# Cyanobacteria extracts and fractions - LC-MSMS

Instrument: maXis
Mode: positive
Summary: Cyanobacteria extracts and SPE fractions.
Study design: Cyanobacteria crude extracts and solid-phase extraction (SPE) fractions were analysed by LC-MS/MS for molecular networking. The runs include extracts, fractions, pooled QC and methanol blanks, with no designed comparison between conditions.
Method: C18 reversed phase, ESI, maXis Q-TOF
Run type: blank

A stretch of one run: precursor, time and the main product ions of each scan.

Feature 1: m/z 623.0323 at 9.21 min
mass:
289.931; 290.914; 291.925; 311.933; 331.945; 333.941; 351.949; 353.947; 393.963; 395.956; 413.970; 415.967; 455.983; 457.977; 475.988; 477.986; 540.004; 541.006; 558.014; 623.033
Intensity:
7; 4; 5; 4; 8; 5; 7; 4; 21; 4; 12; 12; 16; 6; 18; 37; 88; 9; 27; 100

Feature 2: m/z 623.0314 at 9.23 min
mass:
269.923; 289.930; 291.924; 331.944; 351.950; 353.945; 393.963; 413.970; 415.967; 455.980; 457.976; 475.988; 477.985; 478.980; 540.003; 541.009; 558.013; 559.011; 623.031
Intensity:
4; 5; 4; 10; 6; 5; 18; 12; 12; 13; 6; 19; 33; 5; 89; 11; 27; 4; 100

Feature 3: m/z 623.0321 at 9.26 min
mass:
269.920; 287.933; 289.931; 331.942; 333.940; 351.951; 393.962; 395.957; 413.973; 415.966; 455.983; 457.978; 475.990; 477.984; 540.004; 541.006; 558.016; 623.032
Intensity:
4; 4; 8; 10; 5; 7; 20; 5; 9; 9; 17; 6; 19; 32; 85; 12; 29; 100

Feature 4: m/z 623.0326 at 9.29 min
mass:
289.929; 290.914; 311.936; 331.942; 351.950; 353.946; 393.962; 413.970; 415.966; 455.983; 457.977; 475.992; 477.985; 540.004; 541.009; 558.015; 559.018; 623.032
Intensity:
8; 4; 4; 7; 7; 4; 16; 16; 12; 19; 5; 18; 29; 83; 7; 33; 4; 100

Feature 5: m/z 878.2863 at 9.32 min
mass:
80.914; 158.939; 170.007; 190.877; 216.907; 223.048; 226.931; 239.078; 243.923; 284.808; 284.993; 299.043; 355.060; 356.071; 359.045; 360.025; 360.047; 369.780; 371.093; 372.088; 417.029; 433.068; 434.072; 435.066; 467.098; 468.093; 469.105; 471.093; 541.118; 542.121; 543.116; 544.112; 545.117; 615.135; 617.133; 618.146
Intensity:
9; 6; 6; 7; 17; 6; 13; 6; 6; 9; 7; 15; 21; 8; 44; 10; 12; 6; 13; 8; 6; 43; 27; 8; 50; 19; 13; 6; 100; 58; 63; 16; 9; 23; 6; 7

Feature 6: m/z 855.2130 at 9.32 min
mass:
223.046; 225.048; 226.931; 239.081; 266.983; 268.994; 282.041; 283.040; 284.997; 285.992; 286.994; 299.048; 300.048; 301.044; 341.003; 352.889; 355.061; 356.061; 357.062; 358.056; 359.018; 360.022; 361.017; 362.020; 371.091; 372.092; 373.090; 374.092; 429.079; 430.084; 431.076; 432.078; 445.117; 447.104; 852.559; 855.209
Intensity:
5; 2; 3; 1; 2; 1; 2; 2; 3; 3; 1; 3; 4; 4; 3; 1; 15; 12; 11; 4; 3; 4; 4; 1; 5; 2; 2; 2; 3; 3; 3; 2; 2; 2; 1; 100

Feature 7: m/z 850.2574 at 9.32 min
mass:
147.040; 149.019; 167.032; 190.884; 216.905; 223.045; 224.048; 225.024; 266.990; 281.035; 284.994; 285.993; 286.995; 297.070; 299.050; 300.053; 301.046; 341.006; 343.011; 355.061; 356.061; 357.058; 358.061; 359.020; 360.020; 361.015; 371.092; 372.096; 373.078; 415.028; 429.082; 430.084; 431.076; 445.117; 446.119; 503.102
Intensity:
4; 6; 7; 3; 4; 21; 7; 6; 6; 8; 12; 6; 3; 11; 33; 6; 7; 10; 4; 100; 36; 22; 3; 34; 13; 6; 38; 15; 10; 6; 19; 11; 6; 7; 6; 4

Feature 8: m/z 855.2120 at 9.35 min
mass:
90.943; 158.937; 190.879; 216.902; 224.045; 226.936; 243.922; 284.800; 302.817; 355.061; 356.059; 357.059; 360.018; 373.097; 855.211
Intensity:
8; 9; 16; 6; 6; 6; 6; 8; 4; 11; 13; 7; 5; 5; 100

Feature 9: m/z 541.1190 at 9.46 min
mass:
90.944; 107.935; 132.958; 168.038; 184.867; 185.871; 200.930; 203.004; 211.082; 217.023; 226.934; 235.020; 239.077; 252.857; 264.250; 282.264; 283.038; 283.270; 284.274; 286.973; 300.047; 301.048; 304.963; 345.954; 346.973; 347.967; 361.034; 371.167; 418.033; 499.273; 538.256; 541.119
Intensity:
5; 2; 2; 2; 4; 3; 5; 2; 2; 2; 3; 2; 2; 2; 3; 5; 2; 4; 2; 2; 4; 8; 2; 2; 2; 2; 2; 2; 2; 3; 2; 100

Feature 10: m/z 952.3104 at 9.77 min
mass:
90.941; 158.941; 200.933; 211.007; 216.905; 226.930; 285.000; 355.065; 356.067; 357.054; 359.043; 371.094; 420.878; 429.082; 433.067; 434.069; 435.072; 436.070; 467.096; 468.102; 469.096; 471.094; 507.089; 508.086; 541.117; 542.121; 543.110; 544.111; 545.110; 553.051; 615.137; 616.132; 617.134; 949.207; 950.211
Intensity:
6; 18; 7; 7; 14; 27; 7; 20; 7; 7; 12; 7; 7; 6; 59; 19; 9; 6; 50; 18; 12; 7; 13; 11; 100; 66; 22; 9; 5; 6; 12; 9; 9; 6; 8

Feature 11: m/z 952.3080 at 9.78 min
mass:
90.942; 158.939; 216.904; 226.934; 285.028; 336.916; 352.797; 355.058; 359.045; 362.913; 371.099; 404.908; 429.092; 430.091; 431.089; 433.069; 434.068; 435.065; 437.188; 467.099; 468.104; 469.094; 507.096; 541.119; 542.119; 543.120; 544.122; 582.942; 615.135; 616.147; 617.130; 618.141
Intensity:
5; 12; 8; 26; 6; 6; 4; 10; 10; 7; 6; 5; 6; 8; 6; 41; 12; 11; 5; 22; 8; 8; 20; 100; 62; 22; 12; 5; 19; 12; 10; 6

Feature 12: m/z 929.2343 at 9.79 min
mass:
64.940; 177.029; 216.902; 223.047; 226.934; 227.937; 239.076; 284.997; 286.995; 294.930; 297.065; 298.066; 299.048; 300.052; 301.047; 310.995; 342.006; 352.795; 352.885; 355.059; 356.067; 357.059; 358.060; 359.025; 359.062; 360.027; 361.013; 371.092; 374.088; 376.073; 422.889; 429.088; 430.089; 430.911; 431.076; 929.233
Intensity:
6; 4; 8; 4; 38; 7; 4; 12; 4; 4; 4; 4; 10; 5; 7; 4; 5; 5; 9; 28; 17; 18; 4; 9; 5; 6; 6; 10; 5; 7; 4; 7; 5; 4; 8; 100

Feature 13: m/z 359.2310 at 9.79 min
mass:
90.943; 158.939; 184.865; 231.034; 357.186; 359.229
Intensity:
34; 30; 10; 5; 8; 100

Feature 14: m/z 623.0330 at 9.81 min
mass:
90.944; 158.942; 216.905; 226.931; 270.982; 274.918; 287.932; 289.936; 290.914; 291.923; 311.938; 331.943; 333.940; 351.953; 352.942; 373.955; 393.962; 395.962; 413.970; 415.963; 455.983; 457.978; 475.990; 477.985; 478.982; 540.003; 541.005; 558.015; 623.032
Intensity:
8; 12; 14; 8; 4; 4; 5; 6; 5; 7; 7; 9; 6; 10; 5; 4; 24; 5; 12; 11; 23; 5; 21; 27; 10; 90; 12; 26; 100

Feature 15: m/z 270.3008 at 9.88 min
mass:
132.960; 184.184; 186.200; 187.203; 226.234; 227.236; 270.301
Intensity:
8; 4; 53; 7; 12; 5; 100

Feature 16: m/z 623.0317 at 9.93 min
mass:
158.940; 216.904; 226.933; 289.927; 331.943; 353.944; 373.958; 393.966; 413.966; 415.969; 455.983; 475.989; 477.986; 478.987; 540.005; 541.006; 558.015; 623.029
Intensity:
12; 14; 17; 7; 9; 5; 6; 21; 15; 11; 13; 20; 29; 7; 94; 12; 28; 100

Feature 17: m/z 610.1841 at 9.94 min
mass:
73.012; 90.943; 91.023; 147.039; 149.020; 158.941; 167.032; 200.933; 221.067; 225.027; 239.079; 240.079; 241.080; 266.985; 268.980; 281.037; 282.039; 284.996; 285.996; 286.996; 299.050; 300.050; 301.049; 310.300; 344.967; 355.061; 356.061; 357.059; 358.055; 373.072; 400.977; 401.979; 415.030; 418.988; 419.987; 420.992
Intensity:
11; 3; 3; 9; 13; 9; 18; 21; 19; 4; 33; 7; 5; 10; 3; 17; 5; 32; 9; 5; 34; 6; 4; 3; 9; 100; 32; 19; 5; 4; 9; 4; 10; 15; 6; 3

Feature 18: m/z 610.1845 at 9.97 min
mass:
73.010; 147.040; 149.020; 167.032; 200.933; 221.065; 222.066; 239.078; 240.078; 241.075; 266.987; 267.985; 281.038; 282.039; 284.997; 285.995; 286.994; 299.049; 300.051; 301.044; 303.006; 344.967; 355.061; 356.061; 357.058; 358.062; 373.072; 400.979; 401.976; 415.030; 416.033; 417.029; 418.989; 419.989; 420.987; 610.185
Intensity:
7; 7; 13; 11; 10; 18; 4; 32; 5; 3; 8; 3; 11; 3; 30; 8; 7; 33; 9; 4; 4; 6; 100; 28; 14; 3; 5; 9; 3; 7; 5; 3; 12; 4; 4; 3

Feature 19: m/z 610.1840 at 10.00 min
mass:
64.941; 90.944; 132.959; 147.042; 149.020; 158.939; 162.970; 167.033; 175.012; 200.933; 202.989; 216.901; 221.066; 222.063; 226.935; 239.078; 240.084; 268.951; 270.965; 271.072; 272.961; 281.036; 282.258; 284.996; 299.051; 300.045; 301.045; 310.298; 336.920; 340.980; 344.964; 355.060; 356.065; 357.056; 400.997; 418.986
Intensity:
8; 13; 10; 11; 7; 23; 9; 11; 9; 100; 7; 10; 17; 7; 21; 49; 7; 9; 7; 6; 7; 13; 7; 44; 28; 11; 8; 19; 12; 7; 6; 73; 19; 9; 8; 6

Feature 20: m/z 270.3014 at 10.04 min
mass:
97.075; 102.096; 134.977; 186.201; 187.202; 189.091; 226.233; 270.301
Intensity:
4; 8; 3; 46; 8; 3; 8; 100

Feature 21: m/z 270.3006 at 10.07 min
mass:
73.017; 102.096; 148.060; 184.185; 186.200; 205.023; 226.235; 229.102; 268.247; 270.301
Intensity:
4; 4; 4; 4; 30; 4; 15; 3; 3; 100

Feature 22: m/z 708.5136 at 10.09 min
mass:
158.941; 200.932; 226.934; 243.925; 336.915; 383.127; 439.198; 495.263; 496.266; 497.264; 551.327; 552.331; 553.335; 607.390; 608.394; 609.400; 663.454; 664.460; 665.462; 708.520
Intensity:
4; 13; 4; 2; 3; 2; 12; 91; 30; 4; 98; 35; 9; 100; 49; 8; 79; 45; 9; 2

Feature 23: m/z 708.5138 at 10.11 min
mass:
200.932; 226.933; 336.916; 383.132; 439.197; 440.203; 495.262; 496.266; 497.267; 551.327; 552.329; 553.332; 607.391; 608.394; 609.404; 663.454; 664.459; 665.460
Intensity:
7; 3; 2; 2; 15; 4; 84; 23; 4; 100; 35; 8; 98; 38; 8; 80; 38; 8

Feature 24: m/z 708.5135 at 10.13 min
mass:
200.932; 439.199; 440.201; 495.263; 496.266; 497.268; 551.327; 552.330; 553.332; 607.391; 608.395; 609.394; 663.454; 664.459; 665.461
Intensity:
3; 15; 5; 85; 29; 4; 100; 36; 6; 90; 40; 7; 73; 35; 9

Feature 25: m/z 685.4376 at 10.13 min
mass:
226.933; 685.437
Intensity:
1; 100

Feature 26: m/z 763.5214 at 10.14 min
mass:
90.945; 101.039; 102.039; 102.095; 132.962; 158.941; 184.862; 216.908; 218.902; 226.934; 244.045; 252.954; 261.125; 320.851; 326.012; 354.884; 362.927; 421.886; 488.769
Intensity:
5; 100; 5; 5; 3; 27; 3; 11; 4; 42; 3; 3; 3; 3; 3; 4; 4; 2; 3

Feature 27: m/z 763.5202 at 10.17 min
mass:
90.943; 101.039; 102.043; 102.097; 156.964; 158.941; 160.997; 200.931; 204.042; 216.905; 218.902; 226.933; 252.860; 286.973; 287.116; 294.927; 306.883; 321.136; 336.919; 352.893; 362.916; 420.885; 429.177; 430.905; 559.515; 627.010
Intensity:
9; 63; 7; 8; 5; 14; 4; 13; 6; 18; 12; 100; 5; 7; 4; 6; 4; 4; 4; 10; 4; 6; 5; 4; 7; 4

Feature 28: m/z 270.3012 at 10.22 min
mass:
100.081; 102.096; 114.100; 132.960; 170.164; 186.201; 187.206; 226.237; 227.242; 268.246; 270.302
Intensity:
4; 3; 3; 4; 3; 22; 4; 15; 4; 4; 100

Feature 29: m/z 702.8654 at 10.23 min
mass:
90.943; 132.959; 158.939; 200.933; 226.934; 227.937; 294.926; 296.978; 306.880; 360.980; 362.914; 428.985; 430.908; 495.263; 551.333; 607.398; 663.453
Intensity:
7; 4; 18; 6; 100; 6; 7; 2; 3; 2; 8; 3; 6; 10; 10; 12; 4

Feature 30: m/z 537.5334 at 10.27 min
mass:
200.932; 281.282; 282.266; 283.269; 284.273; 299.293; 300.297; 537.536
Intensity:
3; 16; 100; 20; 2; 20; 5; 4

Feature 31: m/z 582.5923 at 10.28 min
mass:
158.941; 226.935; 281.282; 282.266; 283.269; 299.293; 300.299; 537.532; 538.537
Intensity:
3; 3; 28; 100; 20; 50; 9; 16; 9

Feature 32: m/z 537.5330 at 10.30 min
mass:
200.933; 281.281; 282.265; 283.269; 284.272; 299.292; 300.295; 537.528
Intensity:
6; 15; 100; 25; 2; 20; 4; 3

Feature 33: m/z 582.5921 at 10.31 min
mass:
90.943; 158.941; 226.934; 281.281; 282.265; 283.269; 299.292; 300.299; 537.532; 538.534
Intensity:
3; 4; 8; 24; 100; 17; 42; 11; 18; 9

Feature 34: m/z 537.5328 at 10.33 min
mass:
90.944; 158.940; 200.932; 256.248; 264.258; 268.983; 281.280; 282.266; 283.269; 284.270; 299.295; 300.295; 535.319
Intensity:
4; 3; 11; 2; 3; 2; 22; 100; 28; 4; 18; 8; 3

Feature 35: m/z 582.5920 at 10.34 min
mass:
90.941; 158.940; 159.943; 160.994; 175.009; 184.864; 200.936; 216.905; 226.934; 238.985; 280.884; 281.282; 282.265; 283.269; 299.293; 300.297; 301.300; 311.036; 537.447; 537.531; 538.538
Intensity:
6; 11; 2; 4; 3; 2; 3; 4; 14; 2; 3; 39; 100; 25; 57; 14; 2; 3; 2; 14; 9

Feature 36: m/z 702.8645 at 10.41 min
mass:
90.944; 148.996; 156.962; 158.940; 159.949; 184.871; 184.960; 226.933; 227.935; 280.884; 294.925; 296.979; 333.153; 362.917; 363.912; 430.907; 495.254; 551.329
Intensity:
6; 2; 2; 27; 2; 3; 3; 100; 5; 2; 6; 3; 2; 18; 2; 6; 3; 3

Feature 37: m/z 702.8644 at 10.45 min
mass:
90.942; 158.940; 226.933; 294.922; 362.917; 430.909
Intensity:
3; 24; 100; 7; 13; 8

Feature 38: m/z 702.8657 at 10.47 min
mass:
90.944; 158.939; 200.932; 205.027; 216.901; 226.935; 227.943; 294.929; 295.926; 362.917; 363.923; 430.908; 432.996; 551.326; 663.458
Intensity:
9; 35; 2; 2; 2; 100; 3; 5; 2; 17; 2; 7; 2; 3; 2

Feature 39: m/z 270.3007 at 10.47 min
mass:
134.976; 159.051; 184.184; 186.201; 187.202; 226.236; 230.130; 270.302
Intensity:
3; 3; 4; 36; 4; 15; 3; 100

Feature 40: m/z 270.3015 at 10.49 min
mass:
83.051; 85.064; 86.028; 111.086; 115.102; 132.958; 133.955; 134.979; 186.200; 187.202; 226.234; 268.251; 270.300
Intensity:
3; 3; 3; 3; 4; 4; 4; 4; 23; 4; 24; 5; 100
